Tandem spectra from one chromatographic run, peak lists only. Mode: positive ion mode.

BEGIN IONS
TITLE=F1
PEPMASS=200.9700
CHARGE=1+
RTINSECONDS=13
84.9597 246
102.9702 53
116.9882 29
120.9808 27
134.9630 11
134.9987 233
135.9994 23
144.9836 18
153.0094 125
154.0098 16
162.9578 11
162.9937 269
163.9945 25
172.9780 89
182.9626 15
190.9885 999
191.9893 111
200.9726 173
END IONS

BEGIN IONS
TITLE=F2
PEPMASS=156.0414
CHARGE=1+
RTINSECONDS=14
77.0086 56
101.0082 107
102.0092 41
105.0033 37
110.0712 254
113.0083 155
114.0092 57
115.0058 62
119.0188 427
120.0195 158
121.0163 82
131.0188 999
132.0196 445
132.9580 40
133.0163 302
133.0339 82
137.0294 42
145.0345 63
149.0295 153
150.0302 59
151.0269 44
156.0422 139
END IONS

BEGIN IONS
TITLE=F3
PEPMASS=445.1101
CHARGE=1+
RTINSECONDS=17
102.9984 46
158.9967 112
170.9963 111
189.0071 165
219.0175 173
241.7288 50
261.0300 46
265.0590 44
277.0769 89
301.0156 71
392.1631 60
445.1122 999
END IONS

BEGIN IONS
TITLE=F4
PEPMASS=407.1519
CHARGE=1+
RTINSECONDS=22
75.0110 16
93.9467 18
118.0605 20
146.1179 23
175.8300 20
201.8344 21
203.0528 39
227.0530 30
243.0839 20
245.0634 114
252.2984 19
257.7746 22
261.0931 30
320.9087 18
407.1527 999
END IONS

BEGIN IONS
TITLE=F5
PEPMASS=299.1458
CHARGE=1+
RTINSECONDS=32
61.9874 11
95.0600 15
117.9568 13
281.1342 19
299.1462 999
END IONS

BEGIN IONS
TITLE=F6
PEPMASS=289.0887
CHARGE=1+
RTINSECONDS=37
60.0560 109
113.0667 80
135.0443 154
146.0686 88
147.9668 97
230.0804 999
257.0629 450
289.0889 496
END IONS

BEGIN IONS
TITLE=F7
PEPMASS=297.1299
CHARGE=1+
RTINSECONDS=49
142.8674 34
147.0907 25
184.7906 28
239.0239 37
253.0022 116
257.0334 61
269.0328 35
275.0428 30
276.0616 27
285.0285 46
287.0436 41
297.1300 999
END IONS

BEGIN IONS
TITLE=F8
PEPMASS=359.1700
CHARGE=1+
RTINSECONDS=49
139.0464 63
199.0639 830
217.0748 999
218.0777 75
323.1527 125
341.1606 75
359.1666 77
END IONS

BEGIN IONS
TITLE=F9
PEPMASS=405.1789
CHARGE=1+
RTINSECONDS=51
137.1255 74
199.0642 337
217.0746 733
227.0583 115
245.0690 999
367.9289 79
END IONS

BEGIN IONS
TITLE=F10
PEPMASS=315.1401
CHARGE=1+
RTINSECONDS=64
92.1106 57
153.0541 83
214.9961 78
283.0946 69
315.1405 999
END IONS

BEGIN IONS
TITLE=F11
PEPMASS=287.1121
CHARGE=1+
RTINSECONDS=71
76.9259 59
104.1070 103
106.8694 85
275.8018 76
287.1133 999
END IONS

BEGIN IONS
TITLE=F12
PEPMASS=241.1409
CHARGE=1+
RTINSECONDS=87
58.9691 29
64.0675 27
79.9589 29
84.0294 28
113.0199 32
125.1386 28
167.0688 48
177.8092 33
194.0811 35
202.2547 32
223.0942 37
241.1408 999
END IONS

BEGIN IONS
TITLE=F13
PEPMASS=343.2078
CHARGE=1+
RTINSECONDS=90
153.8878 52
181.0489 106
222.9683 95
240.9798 78
267.0139 61
343.2092 999
END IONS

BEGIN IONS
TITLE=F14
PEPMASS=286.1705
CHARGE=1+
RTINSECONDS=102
90.8839 51
104.1068 215
267.1563 109
286.1702 999
END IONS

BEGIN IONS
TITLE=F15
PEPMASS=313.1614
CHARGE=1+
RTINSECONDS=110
151.0385 102
201.0732 57
313.1615 999
END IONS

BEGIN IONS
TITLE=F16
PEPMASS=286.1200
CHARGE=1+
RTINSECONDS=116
104.1066 192
120.0433 40
161.0598 361
183.7984 47
193.0632 44
202.0719 41
218.9548 38
221.0594 209
222.0631 86
225.0913 565
226.0933 272
253.0854 999
254.0893 452
267.1559 162
END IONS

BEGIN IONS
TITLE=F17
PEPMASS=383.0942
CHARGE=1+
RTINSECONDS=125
59.9315 88
78.0235 113
79.0854 91
365.1549 116
383.0944 999
END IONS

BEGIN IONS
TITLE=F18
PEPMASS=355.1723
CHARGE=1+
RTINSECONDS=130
58.9082 39
77.9857 50
211.9985 58
355.1732 999
END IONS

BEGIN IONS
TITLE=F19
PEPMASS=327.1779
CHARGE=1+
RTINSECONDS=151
53.9940 26
69.0340 33
89.0597 37
99.0441 37
137.0598 39
211.0754 35
260.7931 31
309.1660 37
327.1777 999
END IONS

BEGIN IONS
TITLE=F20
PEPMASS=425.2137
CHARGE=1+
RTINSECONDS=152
53.3381 45
55.3718 38
98.1846 43
121.3221 42
407.2035 100
425.2174 999
END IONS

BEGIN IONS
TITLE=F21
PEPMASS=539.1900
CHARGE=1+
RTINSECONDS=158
61.0397 18
149.8127 20
175.0366 733
320.7735 20
539.1874 999
END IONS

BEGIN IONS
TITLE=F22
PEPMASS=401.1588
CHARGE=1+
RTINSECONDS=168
107.0491 434
123.0435 136
131.0855 90
137.0599 125
159.0802 153
167.0704 999
183.0652 533
187.0751 144
203.0694 121
216.0786 131
217.0860 736
218.0933 478
219.0822 126
219.1010 820
231.1013 568
247.0956 120
291.1013 141
337.1047 113
351.1227 314
369.1334 460
383.1487 316
401.1620 532
END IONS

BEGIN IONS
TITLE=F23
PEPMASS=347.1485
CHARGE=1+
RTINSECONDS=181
93.0698 120
107.0489 319
121.0646 218
123.0439 145
125.0591 142
129.0701 86
137.0598 298
147.0440 585
147.0802 187
149.0597 365
151.0750 80
153.0545 193
157.0647 165
163.0739 225
167.0703 999
175.0751 951
181.0856 743
223.0757 82
269.0807 237
301.1064 191
329.1367 176
347.1462 633
END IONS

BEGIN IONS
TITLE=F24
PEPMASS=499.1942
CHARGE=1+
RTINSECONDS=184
74.8768 51
84.0980 52
138.0984 54
147.0610 64
151.0386 58
152.1544 62
181.0494 728
197.9513 63
307.2175 56
329.7118 62
499.1913 999
END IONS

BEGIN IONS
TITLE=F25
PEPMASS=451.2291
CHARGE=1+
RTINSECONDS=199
81.0702 272
95.0492 364
99.0436 347
137.0595 999
153.0543 340
181.0494 458
225.0744 374
226.0838 297
351.1789 263
379.7733 251
393.1841 266
414.0345 252
433.2162 340
END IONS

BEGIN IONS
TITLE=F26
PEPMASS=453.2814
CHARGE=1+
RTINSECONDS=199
109.0650 14
111.0801 13
134.1192 15
251.1257 18
279.1241 16
293.1354 19
337.1621 16
415.9954 16
435.2293 29
435.2786 23
453.2834 999
END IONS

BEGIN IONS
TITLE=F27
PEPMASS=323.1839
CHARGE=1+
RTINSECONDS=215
71.0491 72
95.0491 81
95.0853 80
99.0439 124
105.0700 43
107.0853 45
109.0647 161
111.0804 131
123.0803 99
125.0958 51
127.1118 84
135.0802 137
137.0599 104
149.0961 47
153.0908 185
157.1010 48
161.0596 88
163.1113 44
199.0745 49
287.1640 80
305.1732 130
323.1830 999
END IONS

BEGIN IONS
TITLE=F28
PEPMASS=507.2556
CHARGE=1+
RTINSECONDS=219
55.0545 62
59.0496 72
73.9519 55
78.0948 56
83.0492 91
89.0598 152
97.0646 66
107.0853 85
109.0648 89
119.0862 83
125.0953 105
131.0847 90
135.0804 84
181.0866 67
189.1860 77
370.2708 74
415.6791 84
488.3380 84
507.2514 999
END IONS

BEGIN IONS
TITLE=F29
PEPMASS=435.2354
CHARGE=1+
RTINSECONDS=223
95.0491 478
99.0438 548
107.0855 463
109.0645 875
119.0856 635
125.0962 695
133.1013 427
135.0806 575
137.0607 483
149.0598 474
149.0958 574
151.0753 640
153.0910 573
159.1168 414
167.0696 822
177.0913 528
182.0536 450
209.1169 621
250.1438 536
414.4320 410
417.2194 720
417.2690 999
END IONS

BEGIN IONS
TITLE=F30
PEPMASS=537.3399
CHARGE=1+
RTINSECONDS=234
55.0549 453
66.9481 404
81.0699 462
92.9643 450
99.0439 574
107.0858 691
109.1013 630
125.0963 567
127.1113 634
137.0601 999
181.0500 448
187.1116 523
207.1001 631
321.1331 517
357.1364 714
452.4969 688
END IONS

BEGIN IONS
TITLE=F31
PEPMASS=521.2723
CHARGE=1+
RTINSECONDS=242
57.0345 453
79.0547 408
83.0493 489
95.0485 380
99.0445 731
107.0858 999
109.0652 579
109.1014 484
111.0809 571
119.0860 503
121.0651 469
121.1012 468
123.0806 681
125.0603 380
125.0966 754
127.1126 484
133.1020 665
137.0594 558
155.1072 659
163.1121 875
184.1529 476
341.1015 541
END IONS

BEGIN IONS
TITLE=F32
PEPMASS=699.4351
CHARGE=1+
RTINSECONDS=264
229.0753 45
241.1108 34
247.0845 19
251.0949 39
255.0903 15
259.1223 27
269.1058 251
270.1093 10
287.1161 66
333.1733 98
351.1843 165
369.1948 999
370.1983 77
387.2055 472
388.2079 36
410.2206 12
END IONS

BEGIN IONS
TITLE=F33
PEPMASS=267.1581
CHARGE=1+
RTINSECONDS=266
57.0339 130
81.0337 436
81.0701 132
83.0857 140
93.0699 124
95.0492 174
95.0855 100
105.0699 137
107.0855 125
111.0804 102
119.0856 175
121.1012 151
123.0806 109
133.1009 113
147.1167 163
149.0959 120
157.1012 104
175.1115 118
193.1227 118
209.1171 268
249.1482 141
267.1570 999
END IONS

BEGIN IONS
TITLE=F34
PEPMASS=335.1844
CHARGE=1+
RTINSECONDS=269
81.0700 263
85.0649 235
93.0700 224
95.0491 176
95.0854 193
99.0440 345
105.0699 211
107.0855 212
109.0648 282
119.0854 286
121.1011 205
123.0805 242
125.0964 230
133.1012 189
135.0804 218
145.1012 199
149.0964 202
153.0910 111
163.1118 194
317.1751 210
317.2120 249
335.1829 999
END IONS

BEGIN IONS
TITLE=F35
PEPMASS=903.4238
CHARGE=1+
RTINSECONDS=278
63.8901 42
68.8920 39
71.0167 41
80.0354 46
173.9529 51
175.8588 57
181.7799 51
245.0696 310
263.0812 196
301.0957 302
338.9022 58
451.6930 49
471.1903 999
538.9366 62
574.2577 53
657.8382 65
END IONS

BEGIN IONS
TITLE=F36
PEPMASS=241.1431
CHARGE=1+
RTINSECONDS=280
67.0546 203
69.0702 353
71.0494 149
79.0545 226
81.0700 327
93.0699 411
95.0489 167
95.0857 299
97.0648 274
107.0854 263
111.0804 175
115.0754 153
121.1010 999
131.0852 451
139.1118 558
149.0958 471
167.1068 227
171.1167 148
177.0906 160
203.1277 184
223.1316 306
241.1407 758
END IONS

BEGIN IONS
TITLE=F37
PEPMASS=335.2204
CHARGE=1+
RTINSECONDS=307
69.0337 63
81.0700 68
85.0648 47
93.0700 67
95.0855 75
99.0436 48
105.0695 51
107.0854 66
109.0649 69
109.1009 47
111.0804 50
119.0853 53
123.0801 79
125.0959 232
133.1006 50
135.0802 49
149.0964 69
151.1111 55
163.1111 54
207.1374 47
317.2101 131
335.2188 999
END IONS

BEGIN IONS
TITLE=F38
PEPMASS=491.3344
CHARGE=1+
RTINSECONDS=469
81.0700 132
85.0645 62
93.0699 84
94.1126 56
95.0855 74
99.0805 55
105.0700 65
107.0856 211
109.1012 95
121.1012 56
125.0596 79
131.0856 55
149.0962 136
192.9218 57
209.1169 141
273.1854 66
491.3344 999
END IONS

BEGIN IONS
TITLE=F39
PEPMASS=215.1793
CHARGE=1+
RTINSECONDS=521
51.9064 36
52.9822 41
61.0780 36
73.0476 40
74.0967 40
95.0860 49
133.9301 398
149.9401 44
151.9402 999
154.8616 45
169.9503 76
173.1329 48
174.9566 71
215.1792 640
END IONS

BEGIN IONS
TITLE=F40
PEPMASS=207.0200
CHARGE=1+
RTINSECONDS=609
58.9976 22
62.9773 24
70.9729 24
115.9640 999
133.9747 386
165.9912 57
170.0137 29
184.0013 137
205.1494 36
END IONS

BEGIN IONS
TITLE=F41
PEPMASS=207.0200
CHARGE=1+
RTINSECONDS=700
115.9641 999
128.1670 24
133.9745 362
184.0016 127
END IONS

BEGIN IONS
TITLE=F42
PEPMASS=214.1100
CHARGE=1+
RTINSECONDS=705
129.0476 679
131.0271 74
131.9296 89
145.0428 827
149.9402 407
172.0873 73
173.0822 66
179.0994 104
195.1314 422
196.1324 54
197.1100 326
214.1106 999
END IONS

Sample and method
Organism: Homo sapiens
MS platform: Q Exactive
Preparation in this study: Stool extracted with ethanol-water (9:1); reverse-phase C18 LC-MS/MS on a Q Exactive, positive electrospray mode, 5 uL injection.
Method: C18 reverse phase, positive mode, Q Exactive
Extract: ethanol-water (9:1)
Material: stool
Time: visit 2
Treatment: sleep restriction/sleep loss
Project: ONR Primary - Stool
Keywords: metabolomics, GNPS, Humans, Sleep
Repository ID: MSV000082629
